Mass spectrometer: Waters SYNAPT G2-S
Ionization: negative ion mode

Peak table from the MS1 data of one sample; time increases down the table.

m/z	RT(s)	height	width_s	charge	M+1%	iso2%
255.232	69	3.4e2	3	-	-	-
255.232	76	3.5e2	2	-	-	-
232.926	76	2.6e2	2	-	-	-
172.960	79	3.6e2	1	-	-	-
232.976	79	2.0e2	2	-	-	-
255.234	82	4.3e2	3	-	-	-
232.924	82	2.2e2	1	-	-	-
172.960	82	2.8e2	1	-	-	-
201.026	84	2.0e2	3	-	-	-
59.017	86	2.1e2	2	-	-	-
255.233	87	2.3e2	1	-	-	-
232.976	87	1.8e2	3	-	-	-
154.950	89	1.9e2	3	-	-	-
218.008	96	1.9e2	4	-	-	-
492.980	98	1.9e2	1	-	-	-
299.005	98	1.9e2	3	-	-	-
59.017	98	6.5e2	2	-	-	-
223.021	98	3.5e2	3	-	-	-
305.022	99	4.3e2	2	-	-	-
141.020	99	2.3e3	3	-	-	-
387.021	99	3.0e2	1	-	-	-
154.949	101	2.0e2	1	-	-	-
283.264	103	4.1e2	3	-	-	-
149.989	106	2.3e2	4	-	-	-
196.030	106	9.2e2	5	-	-	-
283.265	108	8.9e2	2	-	-	-
82.957	109	2.8e2	1	-	-	-
232.977	110	1.9e2	5	-	-	-
255.233	111	3.8e2	1	-	-	-
59.017	111	2.0e2	4	-	-	-
232.926	113	1.9e2	2	-	-	-
223.031	117	2.2e2	1	-	-	-
232.976	119	2.0e2	2	-	-	-
173.016	119	2.0e2	3	-	-	-
218.009	119	1.9e2	4	-	-	-
283.265	121	6.6e2	3	-	-	-
82.957	122	1.9e2	1	-	-	-
154.950	123	2.2e2	5	-	-	-
141.020	123	4.2e2	1	-	-	-
183.068	126	2.9e2	2	-	-	-
